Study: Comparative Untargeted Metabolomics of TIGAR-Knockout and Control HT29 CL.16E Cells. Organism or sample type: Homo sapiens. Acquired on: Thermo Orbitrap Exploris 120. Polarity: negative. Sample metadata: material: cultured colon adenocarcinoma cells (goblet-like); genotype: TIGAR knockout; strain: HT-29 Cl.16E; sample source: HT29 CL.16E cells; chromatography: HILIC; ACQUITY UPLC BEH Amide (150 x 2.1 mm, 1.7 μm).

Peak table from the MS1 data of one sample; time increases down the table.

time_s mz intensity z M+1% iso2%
154 125.8991 6.0e5 - - -
154 875.3389 6.0e5 - - -
154 114.9363 3.1e6 - - -
154 946.0095 1.2e6 - - -
154 169.8336 9.6e5 - - -
154 158.8709 6.7e5 - - -
154 766.0037 5.4e5 - - -
155 123.9021 2.3e6 - - -
155 167.8367 1.2e6 - - -
155 125.9003 1.0e6 - - -
155 116.9345 1.6e6 - - -
155 137.9867 1.1e6 - - -
155 195.0081 9.0e5 - - -
155 692.6698 5.2e5 - - -
156 837.5067 8.9e5 - - -
156 233.0246 5.2e5 - - -
156 213.0172 6.0e6 - - -
157 871.3444 6.4e5 - - -
157 72.9431 1.1e6 - - -
157 731.3340 5.2e5 - - -
158 783.6714 5.9e5 - - -
158 391.0698 5.0e5 - - -
158 231.0277 1.3e6 - - -
159 273.1279 1.1e6 - - -
159 836.5083 7.7e5 - - -
159 96.9601 4.7e5 - - -
159 140.9759 1.6e6 - - -
159 121.0295 5.3e5 - - -
159 197.9732 5.1e5 - - -
159 838.5056 7.5e5 - - -
159 784.0052 5.7e5 - - -
159 498.3245 5.0e5 - - -
160 142.9729 1.6e6 - - -
160 695.9984 1.0e6 - - -
160 696.6641 8.8e5 - - -
160 144.9700 5.8e5 - - -
160 214.0302 1.2e6 - - -
160 980.0135 1.1e6 - - -
160 835.3433 8.6e5 1 25 -
160 730.6681 5.6e5 - - -
160 729.3366 4.7e5 - - -
161 499.6559 5.6e5 - - -
161 766.6695 5.5e5 - - -
161 149.9867 4.9e5 - - -
161 945.5102 9.2e5 - - -
161 693.3356 7.6e5 - - -
161 944.6781 5.3e5 3 218 -
161 801.3393 5.1e5 - - -
162 783.0058 7.5e5 - - -
162 982.6765 6.0e5 - - -
162 765.3382 4.9e5 - - -
162 942.5145 6.1e5 - - -
162 945.3437 5.1e5 - - -
162 242.1762 2.0e6 1 16 -
162 874.0072 8.8e5 - - -
162 943.5129 8.6e5 2 152 -
162 687.9991 5.3e5 1 38 -
163 215.0142 4.1e6 - - -
163 212.0331 3.7e6 - - -
163 149.0244 1.8e6 1 12 -
163 214.0205 9.7e5 - - -
163 92.9280 4.8e6 - - -
163 70.9461 1.7e6 - - -
163 689.9960 6.9e5 1 38 35
163 89.9696 7.9e5 - - -
163 498.9902 6.0e5 - - -
163 837.3402 1.3e6 - - -
164 979.3477 1.0e6 - - -
164 851.2561 4.8e5 1 67 -
165 932.7586 4.7e5 - - -
165 838.0061 2.2e6 - - -
165 980.6791 1.1e6 - - -
165 767.3353 4.8e5 - - -
165 764.6724 4.8e5 - - -
165 917.5109 4.8e5 - - -
165 978.6819 1.1e6 - - -
165 714.5080 6.7e5 1 56 -
166 872.6757 1.0e6 - - -
166 946.5086 6.8e5 - - -
166 784.3371 5.4e5 - - -
167 694.6670 1.2e6 - - -
167 890.5100 4.7e5 - - -
167 981.3448 9.6e5 - - -
167 694.0014 9.5e5 - - -
167 305.0966 1.3e6 1 19 -
167 873.3415 1.0e6 - - -
167 872.0101 8.4e5 - - -
168 836.6746 1.3e6 3 99 -
168 697.3299 6.5e5 - - -
168 1049.3528 4.8e5 - - -
168 977.3507 4.9e5 - - -
168 840.6690 4.7e5 - - -
168 695.3326 1.2e6 - - -
169 176.0564 1.1e6 - - -
169 943.0139 8.0e5 - - -
169 195.9761 1.0e6 - - -
169 687.9991 2.7e6 1 27 -
169 836.0090 1.6e6 - - -
169 840.0033 1.2e6 - - -
169 839.5041 5.7e5 - - -
169 689.9960 3.7e6 1 28 38
169 79.9573 1.6e6 - - -
169 124.9716 1.6e6 - - -
169 874.6730 8.4e5 - - -
170 891.5085 4.7e5 - - -
170 942.0152 5.6e5 - - -
170 838.6717 1.3e6 - - -
171 944.5117 9.5e5 - - -
171 947.5075 4.8e5 - - -
171 731.0014 4.6e5 - - -
171 834.0118 4.6e5 - - -
172 978.0163 7.6e5 - - -
172 94.9808 4.0e6 - - -
172 140.9863 2.8e6 - - -
173 931.7603 5.7e5 - - -
173 112.9881 7.7e5 - - -
174 242.1762 1.5e6 - - -
175 826.5528 5.0e5 - - -
175 135.9451 5.5e6 - - -
176 840.5313 1.0e6 1 47 21
177 842.5489 6.9e5 - - -
177 261.1068 5.7e5 - - -
178 305.0966 1.3e6 - - -
178 814.5163 6.1e5 1 45 -
179 818.5478 1.9e6 1 45 -
179 816.5326 7.5e5 1 57 -
179 750.5209 7.3e5 - - -
180 778.5523 1.2e6 1 50 -
180 780.5688 8.6e5 1 43 38
180 167.8366 7.6e5 - - -
180 850.4899 5.0e5 1 50 47
180 806.5472 9.2e5 1 48 37
180 88.0596 6.7e5 - - -
181 183.0066 1.0e6 - - -
181 790.5161 8.1e5 1 47 -
181 167.8366 7.7e5 - - -
181 119.0350 8.2e5 - - -
181 410.0579 8.1e5 1 18 34
181 752.5366 2.3e6 1 42 32
181 778.5163 6.2e5 1 61 24
182 213.0171 5.7e6 - - -
182 129.0306 3.2e6 1 5 -
182 780.5319 1.1e6 1 43 33
182 85.1689 8.1e5 - - -
182 246.0732 3.2e6 1 10 -
182 230.0250 5.3e5 - - -
182 446.0347 4.7e5 - - -
182 764.5002 3.6e6 1 48 -
182 228.0280 1.5e6 - - -
182 101.0356 8.5e5 - - -
182 824.4752 4.9e5 1 39 76
183 752.5014 7.5e5 1 40 36
184 738.4848 3.1e6 1 42 29
184 740.5002 1.3e6 1 41 35
184 100.0040 1.3e6 - - -
186 712.4690 6.6e5 1 39 31
186 215.0142 3.0e6 - - -
186 177.0404 1.4e6 - - -
186 129.0194 5.7e5 - - -
186 158.9118 9.4e5 - - -
186 160.9114 8.2e5 - - -
186 176.8433 4.8e5 - - -
186 208.9346 4.7e5 - - -
188 288.0474 2.2e6 1 12 -
188 553.3065 4.7e5 1 39 -
188 409.0739 1.7e6 1 19 33
188 445.0507 1.0e6 1 22 64
188 225.0517 6.0e5 - - -
188 232.9247 8.0e5 - - -
189 556.3063 7.2e5 1 29 -
190 329.1906 1.1e6 1 18 -
190 412.0736 6.6e5 1 21 34
190 226.0277 4.0e6 1 12 32
192 240.0433 1.0e6 - - -
193 552.2731 1.9e6 1 32 -
193 554.2894 7.9e5 1 32 -
193 168.9893 2.1e6 - - -
193 584.3126 1.2e6 1 29 25
193 307.1123 8.4e5 1 18 -
193 288.0296 5.9e5 - - -
193 224.0677 4.7e6 1 11 -
193 528.2732 3.1e6 1 28 3
193 384.9710 3.1e6 1 8 -
193 287.0634 2.7e6 1 11 -
193 180.0778 8.1e5 - - -
194 506.2887 2.5e6 1 30 4
194 684.4012 7.5e5 1 38 30
194 323.0401 5.3e5 - - -
195 526.2575 2.6e6 1 29 -
195 558.2969 5.1e5 1 37 -
195 87.0087 8.9e5 - - -
195 504.2730 4.7e5 1 30 -
195 436.2830 1.0e6 1 22 -
196 255.2330 1.1e6 - - -
196 556.2812 1.3e6 1 27 28
197 478.2573 1.6e6 1 23 -
197 885.5499 6.3e5 1 47 -
198 137.9867 5.4e6 1 3 -
198 883.5341 5.2e5 1 53 -
198 881.5185 4.9e5 1 59 -
198 584.3126 1.5e6 1 31 31
198 80.9652 6.5e5 - - -
199 115.0097 4.9e5 - - -
199 861.5499 5.3e5 1 43 -
199 833.5185 7.1e5 1 54 -
199 558.2970 6.0e5 1 28 28
199 202.1085 5.9e5 - - -
200 835.5343 9.5e5 1 49 14
200 807.5030 7.3e5 1 53 15
200 760.5139 5.5e5 1 41 -
201 556.2813 1.5e6 1 28 28
202 227.0674 6.8e5 1 9 -
202 737.5369 7.9e5 1 41 31
202 735.5215 6.5e5 1 44 25
202 298.0504 5.6e5 - - -
202 225.0517 1.4e6 1 10 -
203 284.0347 3.1e6 1 11 4
203 320.0115 6.4e5 1 13 36
203 182.9641 2.3e6 - - -
204 464.3143 8.7e5 1 31 -
204 689.9960 8.6e5 1 31 40
204 687.9992 6.7e5 1 28 -
205 74.0247 5.1e5 - - -
205 192.0666 9.2e5 1 12 -
205 524.2783 5.4e5 1 36 -
205 500.2783 8.3e5 1 24 -
206 168.9893 1.9e6 - - -
206 224.0677 2.0e6 1 9 -
206 283.0507 1.4e6 1 15 -
206 98.0247 2.4e6 1 5 -
206 436.2830 2.1e6 1 23 -
206 478.2937 9.3e5 1 27 -
206 354.2028 6.6e5 1 17 -
207 285.1262 2.9e6 1 14 -
207 498.2625 6.2e5 1 27 -
209 480.3094 6.6e5 1 22 -
209 500.2782 4.6e5 1 22 -
209 556.3176 2.3e6 1 28 29
209 450.2624 5.4e5 1 23 -
209 178.0509 5.1e5 - - -
210 478.2938 1.3e6 1 26 -
210 225.0517 5.3e5 - - -
210 558.3333 1.5e6 1 32 29
211 128.0353 2.8e6 - - -
211 485.0917 2.8e6 1 16 9
211 475.2861 4.9e5 1 34 73
211 98.0247 5.0e6 - - -
211 486.0759 8.7e5 1 17 -
211 452.2780 5.0e5 1 23 -
211 152.0023 5.8e5 - - -
212 530.3018 4.7e6 1 28 32
213 528.2862 1.0e6 - - -
213 190.0543 8.5e5 1 11 -
213 305.0385 6.9e5 - - -
213 273.1279 4.1e6 1 12 4
213 176.0387 7.0e5 - - -
213 243.0445 4.9e5 - - -
213 516.3226 9.1e5 1 34 40
214 180.0778 2.9e6 1 10 -
214 168.9893 1.7e6 - - -
214 160.0074 9.4e5 - - -
215 208.0649 1.7e6 1 8 5
215 751.4338 6.7e5 1 42 -
216 275.1038 1.6e6 1 13 -
216 248.0347 7.3e5 - - -
216 675.3727 1.5e6 1 36 -
216 198.0327 5.2e5 - - -
217 98.0247 4.0e6 - - -
218 190.0370 5.1e6 - - -
218 195.0332 3.6e6 - - -
218 524.2994 2.6e6 1 27 -
218 526.1653 2.6e6 - - -
218 117.0194 2.2e6 - - -
218 522.2836 1.8e6 - - -
218 275.0708 6.0e5 - - -
218 197.1296 5.5e5 - - -
218 243.0445 5.3e6 1 13 -
218 115.0037 4.6e6 - - -
218 105.9968 4.4e6 - - -
218 149.0356 4.2e6 - - -
218 290.0275 3.7e6 - - -
218 599.3209 3.2e6 1 31 -
218 254.0241 2.6e6 - - -
218 74.0247 1.6e6 - - -
218 569.2733 1.6e6 - - -
218 190.0721 1.5e6 - - -
218 181.0618 1.4e6 - - -
218 292.0165 1.2e6 - - -
218 97.0407 1.2e6 - - -
218 166.0622 1.2e6 - - -
218 178.0621 1.1e6 - - -
218 308.0381 1.0e6 - - -
218 183.0411 8.6e5 - - -
218 531.0973 8.1e5 - - -
218 386.0770 8.0e5 - - -
218 189.0339 8.0e5 - - -
218 400.1972 7.4e5 - - -
218 348.1327 6.3e5 - - -
218 218.9408 6.1e5 - - -
218 483.0761 5.7e5 - - -
218 496.2679 5.3e5 - - -
218 158.0458 5.0e5 - - -
218 165.8373 4.8e5 - - -
218 71.0138 6.0e6 1 5 -
218 226.0833 5.9e6 - - -
218 341.0113 5.6e6 - - -
218 258.0731 5.5e6 1 29 -
218 338.0123 5.4e6 - - -
218 180.0778 5.0e6 - - -
218 125.0357 5.0e6 - - -
218 460.0963 4.7e6 - - -
218 243.0622 4.6e6 - - -
218 128.0353 4.4e6 - - -
218 227.1037 3.9e6 - - -
218 288.0296 3.9e6 - - -
218 488.0913 3.9e6 1 23 -
218 113.0356 3.7e6 - - -
218 342.0161 3.5e6 - - -
218 275.0343 3.4e6 1 13 -
218 312.1565 3.3e6 - - -
218 491.0910 3.3e6 1 30 -
218 100.0040 3.3e6 - - -
218 485.0917 3.0e6 - - -
218 111.0200 3.0e6 - - -
218 392.0400 3.0e6 - - -
218 160.0615 2.9e6 - - -
218 219.1006 2.9e6 - - -
218 195.0411 2.8e6 - - -
218 457.0965 2.7e6 - - -
218 242.1034 2.6e6 - - -
218 229.0830 2.4e6 - - -
218 155.0285 2.3e6 1 18 -
218 341.0322 2.3e6 - - -
218 185.0567 2.2e6 - - -
218 183.0775 2.2e6 - - -
218 298.1409 2.2e6 - - -
218 155.0098 2.1e6 - - -
218 482.0921 2.0e6 - - -
218 571.2893 2.0e6 - - -
218 194.0459 2.0e6 - - -
218 146.0459 1.9e6 - - -
218 240.0626 1.7e6 - - -
218 287.0457 1.7e6 - - -
218 151.0513 1.4e6 - - -
218 333.0915 1.4e6 - - -
218 139.0513 1.3e6 - - -
218 239.0343 1.3e6 - - -
218 216.9812 1.2e6 - - -
218 167.0462 1.2e6 - - -
218 333.0763 1.1e6 - - -
218 310.0271 1.1e6 - - -
218 197.0568 1.1e6 - - -
218 114.0196 1.1e6 - - -
218 344.0130 1.1e6 - - -
218 251.0342 1.1e6 - - -
218 494.2521 1.1e6 - - -
218 137.0356 1.1e6 - - -
218 147.0299 1.1e6 - - -
218 137.0720 1.1e6 - - -
218 290.0452 1.0e6 - - -
218 137.9867 9.9e5 - - -
218 302.0817 9.4e5 - - -
218 143.0462 9.1e5 - - -
218 130.0146 9.0e5 - - -
218 155.0826 8.9e5 - - -
218 155.0462 8.7e5 - - -
218 247.0394 8.7e5 - - -
218 222.0521 8.4e5 - - -
218 145.0142 8.1e5 - - -
218 171.0411 7.8e5 - - -
218 270.0733 7.6e5 - - -
218 127.0513 7.1e5 - - -
218 215.1037 7.0e5 - - -
218 446.0806 7.0e5 - - -
218 169.0619 7.0e5 - - -
218 293.0272 6.9e5 - - -
218 283.0506 6.8e5 - - -
218 141.0670 6.6e5 - - -
218 342.1662 6.6e5 - - -
218 162.0673 6.5e5 - - -
218 294.0403 6.3e5 - - -
218 121.9917 6.3e5 - - -
218 168.0302 6.1e5 - - -
218 126.0561 5.6e5 - - -
218 104.0353 5.6e5 - - -
218 80.9652 4.9e6 - - -
218 272.1253 4.5e6 - - -
218 334.0352 4.2e6 - - -
218 304.0371 3.8e6 - - -
218 99.0087 3.6e6 - - -
218 338.1722 3.5e6 1 25 -
218 191.0197 3.4e6 - - -
218 309.0430 3.2e6 - - -
218 132.8679 3.1e6 - - -
218 417.0389 2.9e6 - - -
218 161.0091 2.6e6 - - -
218 241.0466 2.6e6 - - -
218 193.0354 2.4e6 - - -
218 289.1016 2.2e6 - - -
218 229.1346 2.2e6 1 23 33
